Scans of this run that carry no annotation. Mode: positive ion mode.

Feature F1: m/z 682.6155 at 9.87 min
m/z  intensità
89.006  26
115.020  14
143.017  38
222.123  7
232.140  10
293.217  4
297.165  4
312.113  7
412.211  12
413.311  100
455.276  9
515.259  13
646.634  20

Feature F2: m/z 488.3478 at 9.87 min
m/z  intensità
103.039  50
108.054  44
263.129  71
453.218  100
471.272  18

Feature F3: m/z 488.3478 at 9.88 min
m/z  intensità
123.041  100
163.038  74
196.963  44
229.079  88
299.344  66
429.227  70
471.333  24

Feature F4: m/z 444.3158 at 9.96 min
m/z  intensità
139.074  64
211.166  77
221.118  100
347.316  94
426.189  20
429.084  45

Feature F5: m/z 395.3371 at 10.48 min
m/z  intensità
89.059  41
133.085  47
137.068  8
146.909  8
151.093  4
177.101  5
195.123  10
239.150  100
291.249  5
359.324  6
379.305  39

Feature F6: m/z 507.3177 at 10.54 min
m/z  intensità
73.065  23
135.113  4
154.135  30
191.105  15
209.119  94
233.116  14
249.149  5
251.164  100
267.165  2
286.310  5
417.221  21
449.247  20
454.269  11

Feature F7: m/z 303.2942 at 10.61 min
m/z  intensità
217.108  80
217.160  100
257.221  81

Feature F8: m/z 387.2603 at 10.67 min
m/z  intensità
67.054  4
87.043  4
89.057  5
91.054  100
136.114  8
137.083  2
141.127  4
270.084  4
296.332  59
296.699  2
314.339  4

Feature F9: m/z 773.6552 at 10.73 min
m/z  intensità
76.075  100
97.030  18
183.102  5
307.130  30
412.364  13
700.592  16

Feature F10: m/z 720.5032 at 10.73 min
m/z  intensità
90.090  87
259.155  94
294.949  44
298.347  56
479.252  46
485.310  92
579.530  74
685.541  100

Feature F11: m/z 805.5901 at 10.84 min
m/z  intensità
123.055  30
144.139  49
184.074  100
414.833  20
787.533  36
805.584  33

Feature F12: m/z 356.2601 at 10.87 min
m/z  intensità
103.040  100
213.071  41
281.171  11

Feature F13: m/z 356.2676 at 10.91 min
m/z  intensità
133.084  100
133.107  27
165.093  58

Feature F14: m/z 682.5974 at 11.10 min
m/z  intensità
89.006  31
115.020  100
121.038  13
143.015  60
161.025  23
239.139  9
250.985  7
298.342  4
312.286  11
338.239  5
357.140  9
405.239  14
413.304  10

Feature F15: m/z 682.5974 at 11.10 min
m/z  intensità
115.022  55
143.016  100
161.027  23
314.337  17
325.308  7
337.278  16
347.194  8
409.398  18
413.313  86
431.316  5
609.400  7

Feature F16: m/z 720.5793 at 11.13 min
m/z  intensità
103.076  33
149.134  49
397.276  100
702.756  28

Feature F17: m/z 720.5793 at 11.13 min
m/z  intensità
83.084  100
100.112  57
166.055  33
170.081  12
184.070  45
313.194  24
397.194  34
397.273  14
438.232  30
471.230  46
485.304  23
684.712  12
703.343  9

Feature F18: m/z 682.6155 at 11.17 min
m/z  intensità
89.005  20
89.025  2
96.089  14
115.021  14
143.016  84
250.990  4
413.308  100
424.305  11
431.312  31
563.473  5

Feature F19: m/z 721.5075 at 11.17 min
m/z  intensità
397.272  100
398.270  8
472.241  13
587.304  25
721.503  6

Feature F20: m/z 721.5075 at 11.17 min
m/z  intensità
102.061  48
397.272  66
479.201  27
574.296  8
631.550  34
721.509  100

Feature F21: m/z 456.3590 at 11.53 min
m/z  intensità
89.060  36
195.124  68
210.110  100
229.078  44
318.083  34
319.096  87

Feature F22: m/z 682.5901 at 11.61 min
m/z  intensità
115.021  22
143.015  70
161.026  6
243.168  12
342.305  9
364.390  10
413.308  100
431.318  24

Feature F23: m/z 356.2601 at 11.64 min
m/z  intensità
255.122  100

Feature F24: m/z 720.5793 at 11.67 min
m/z  intensità
69.069  33
153.054  50
373.184  43
470.174  57
493.255  26
584.282  100
681.468  32

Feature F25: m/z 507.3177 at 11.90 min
m/z  intensità
73.065  44
117.091  21
135.081  21
191.107  29
209.117  100
237.116  6
249.101  16
249.147  17
251.162  54
281.172  19

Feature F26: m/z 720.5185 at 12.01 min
m/z  intensità
101.062  43
135.079  100
142.122  35
397.266  61
471.228  37
579.530  41
595.108  11
704.412  10

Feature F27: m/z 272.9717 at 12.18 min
m/z  intensità
231.081  100
231.112  47

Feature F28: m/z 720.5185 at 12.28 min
m/z  intensità
89.058  94
130.161  18
355.281  53
471.240  100
493.264  55

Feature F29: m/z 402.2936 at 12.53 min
m/z  intensità
91.054  10
99.041  3
161.091  6
173.093  6
216.177  7
283.264  9
297.275  10
310.310  11
402.292  100

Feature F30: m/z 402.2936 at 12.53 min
m/z  intensità
402.218  5
402.292  100
402.372  13
402.411  14

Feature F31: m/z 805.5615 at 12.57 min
m/z  intensità
100.114  45
142.160  55
184.072  100
414.832  55
570.013  28
665.547  34
805.562  33

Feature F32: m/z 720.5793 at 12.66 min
m/z  intensità
397.275  100
448.259  76
471.235  92
541.982  44
609.280  19

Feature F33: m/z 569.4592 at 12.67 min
m/z  intensità
76.075  29
87.042  24
89.058  100
133.086  36
272.257  5
319.050  20
371.225  26

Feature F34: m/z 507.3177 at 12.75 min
m/z  intensità
73.064  51
173.095  5
175.115  24
209.117  100
223.131  10
295.165  6
369.318  4
371.126  16

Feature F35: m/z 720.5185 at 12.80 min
m/z  intensità
81.068  90
187.059  7
187.101  11
257.224  32
297.275  16
397.273  100
658.320  22
680.327  18

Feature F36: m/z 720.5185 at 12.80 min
m/z  intensità
76.075  22
259.146  33
270.309  19
370.352  28
397.274  100
471.223  33
493.241  62
685.530  25

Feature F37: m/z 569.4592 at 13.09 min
m/z  intensità
89.058  57
99.116  16
125.058  16
133.085  100
163.074  24
371.229  28
404.041  26
431.331  5

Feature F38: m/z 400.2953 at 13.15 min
m/z  intensità
67.054  60
76.076  100
253.214  24

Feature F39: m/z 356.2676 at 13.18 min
m/z  intensità
103.038  100
135.077  59
268.262  76
328.925  30

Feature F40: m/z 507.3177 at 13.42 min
m/z  intensità
135.079  71
209.117  100
251.161  15
280.234  12

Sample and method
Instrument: 6560 Q-TOF LC/MS
Study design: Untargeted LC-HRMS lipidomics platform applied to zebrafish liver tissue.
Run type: pooled QC
Study: Lipidomics of zebrafish liver tissues
